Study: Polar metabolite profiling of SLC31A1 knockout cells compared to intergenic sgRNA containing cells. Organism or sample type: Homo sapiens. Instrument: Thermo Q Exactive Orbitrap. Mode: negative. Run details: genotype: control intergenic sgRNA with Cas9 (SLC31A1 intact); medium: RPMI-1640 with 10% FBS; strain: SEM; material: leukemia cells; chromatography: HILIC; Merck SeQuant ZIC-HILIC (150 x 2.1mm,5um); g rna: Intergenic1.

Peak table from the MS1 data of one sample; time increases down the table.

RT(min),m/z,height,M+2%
12.56,233.030,6.3e5,-
12.56,390.981,5.5e5,-
12.56,323.062,4.0e5,-
12.56,387.057,3.1e5,-
12.58,279.036,1.3e6,-
12.58,245.030,1.3e6,-
12.58,453.088,7.3e5,-
12.58,108.004,6.3e5,-
12.58,393.067,5.2e5,-
12.58,198.062,4.6e5,-
12.58,381.048,3.3e5,-
12.60,303.036,1.2e6,-
12.60,75.009,7.6e5,-
12.60,285.025,5.2e5,-
12.60,300.036,4.6e5,-
12.62,197.009,1.3e6,-
12.62,242.031,6.8e5,-
12.62,304.079,3.6e5,-
12.62,197.971,2.4e5,-
12.62,124.004,2.3e5,-
12.62,201.981,2.1e5,-
12.64,325.041,3.5e5,-
12.64,381.068,1.9e5,-
12.64,206.030,1.8e5,-
12.66,133.014,2.3e6,-
12.66,237.025,1.8e6,-
12.66,255.015,2.5e5,-
12.66,378.067,2.4e5,-
12.66,417.067,2.2e5,-
12.66,198.954,2.1e5,-
12.66,465.088,1.7e5,-
12.68,360.057,2.1e5,-
12.68,286.057,1.9e5,-
12.68,340.031,1.8e5,-
12.70,197.994,9.4e5,-
12.70,177.004,7.4e5,-
12.70,198.060,5.6e5,-
12.70,410.094,5.3e5,-
12.70,154.047,2.6e5,-
12.70,153.945,2.0e5,-
12.70,386.073,1.7e5,-
12.71,108.003,6.5e5,-
12.71,217.035,5.4e5,-
12.71,153.990,5.2e5,-
12.71,180.030,4.9e5,-
12.71,138.986,3.7e5,-
12.71,297.025,2.9e5,-
12.71,204.015,2.6e5,-
12.71,204.999,1.8e5,-
12.71,185.046,1.8e5,-
12.73,275.041,1.2e6,-
12.73,197.977,1.0e6,-
12.73,268.010,9.4e5,-
12.73,421.062,7.3e5,-
12.73,197.914,5.3e5,-
12.73,243.014,5.3e5,-
12.73,107.999,5.0e5,-
12.73,224.020,4.7e5,-
12.73,273.061,4.7e5,-
12.73,136.040,3.1e5,-
12.73,369.067,2.8e5,-
12.73,156.996,2.7e5,-
12.73,154.994,2.1e5,-
12.75,330.047,1.3e6,-
12.75,110.991,8.3e5,-
12.75,197.974,4.5e5,-
12.75,451.073,2.1e5,-
12.77,321.046,7.8e5,-
12.77,291.036,7.6e5,-
12.77,352.052,7.6e5,-
12.77,299.041,4.4e5,-
12.77,405.068,3.2e5,-
12.77,416.083,1.9e5,-
12.79,198.986,8.9e5,-
12.79,125.002,7.8e5,-
12.79,200.986,6.7e5,-
12.79,108.003,6.5e5,-
12.79,197.999,5.4e5,-
12.79,226.018,2.9e5,-
12.79,154.005,2.4e5,-
12.81,161.009,6.7e5,-
12.81,197.912,5.5e5,-
12.81,154.996,5.4e5,-
12.81,433.063,3.4e5,-
12.81,297.912,2.2e5,-
12.81,167.989,2.1e5,-
12.83,197.996,1.2e6,-
12.83,135.986,5.8e5,-
12.83,257.030,4.5e5,-
12.83,219.968,2.9e5,-
12.83,72.993,2.2e5,-
12.85,136.994,9.4e5,-
12.85,458.902,7.2e5,58
12.85,229.959,6.2e5,-
12.85,139.994,4.9e5,-
12.85,108.992,4.5e5,-
12.85,356.008,4.3e5,-
12.85,171.030,3.8e5,-
12.85,125.007,3.4e5,-
12.85,394.062,2.7e5,-
12.85,96.004,1.8e5,-
12.87,317.052,2.0e6,-
12.87,304.031,1.5e6,-
12.87,151.994,9.1e5,-
12.87,260.041,8.0e5,-
12.87,108.004,7.2e5,-
12.87,378.049,6.8e5,-
12.87,125.995,6.1e5,-
12.87,122.991,4.0e5,-
12.87,461.057,3.8e5,-
12.87,213.004,3.5e5,-
12.87,229.035,3.4e5,-
12.87,286.021,2.4e5,-
12.87,72.993,1.8e5,-
12.89,372.057,7.5e5,-
12.89,301.057,3.2e5,-
12.89,154.050,2.0e5,-
12.91,301.020,1.4e6,-
12.91,127.004,9.4e5,-
12.91,377.052,2.4e5,-
12.93,201.004,2.0e6,-
12.93,99.009,7.4e5,-
12.93,142.999,3.9e5,-
12.93,318.055,2.7e5,-
12.93,269.030,2.6e5,-
12.93,139.040,1.7e5,-
12.95,309.046,1.8e6,-
12.95,267.015,3.0e5,-
12.95,240.015,2.8e5,-
12.95,383.026,2.2e5,-
12.95,475.073,2.0e5,-
12.97,185.009,4.8e5,-
12.97,290.052,2.6e5,-
12.97,384.003,1.8e5,-
12.99,193.035,2.8e5,-
12.99,522.986,2.4e5,-
13.01,331.067,2.2e5,-
13.03,265.020,5.6e5,-
13.05,521.983,1.8e6,-
13.05,543.950,6.1e5,18
13.05,271.473,2.3e5,-
13.08,75.009,1.2e6,-
13.08,112.988,9.3e5,-
13.08,357.047,4.9e5,-
13.08,130.999,1.7e5,-
13.10,145.014,1.6e6,-
13.10,87.009,1.3e6,-
13.10,170.994,5.9e5,-
13.10,340.031,2.4e5,-
13.10,252.999,2.2e5,-
13.12,391.052,1.3e6,-
13.12,276.072,1.3e6,-
13.12,320.062,6.5e5,-
13.12,339.057,2.7e5,-
13.14,477.069,3.5e5,-
13.14,251.041,2.8e5,-
13.14,506.083,2.7e5,-
13.18,507.080,9.4e5,-
13.18,371.026,8.9e5,-
13.18,379.052,4.7e5,-
13.20,228.999,3.9e5,-
13.24,353.036,6.7e5,-
13.24,177.041,3.1e5,-
13.24,350.036,2.5e5,-
13.26,147.030,1.2e6,-
13.26,321.966,5.0e5,-
13.28,254.031,4.0e5,-
13.28,322.042,1.7e5,-
13.28,354.995,1.7e5,-
13.30,165.019,3.6e5,-
13.32,255.015,1.1e6,-
13.32,211.025,5.8e5,-
13.34,197.009,1.7e6,-
13.34,239.020,1.4e6,-
13.34,341.015,1.2e6,-
13.36,235.010,2.2e6,23
13.36,306.047,7.6e5,-
13.36,268.994,3.4e5,-
13.38,232.046,1.9e6,-
13.38,276.036,1.4e6,-
13.38,115.040,3.0e5,-
13.38,315.000,2.7e5,-
13.40,262.057,1.0e6,-
13.40,203.020,5.9e5,-
13.40,204.051,5.0e5,-
13.44,205.035,4.2e5,-
13.44,225.999,3.7e5,-
13.46,261.025,1.1e6,-
13.46,215.020,4.8e5,-
13.46,189.041,4.3e5,-
13.46,330.047,3.9e5,-
13.48,366.068,2.0e5,-
13.48,378.068,1.8e5,-
13.50,204.999,1.3e6,-
13.50,169.014,7.0e5,-
13.52,132.030,4.1e5,-
13.52,237.025,2.8e5,-
13.54,270.025,6.0e5,-
13.54,204.015,2.9e5,-
13.54,267.036,1.8e5,-
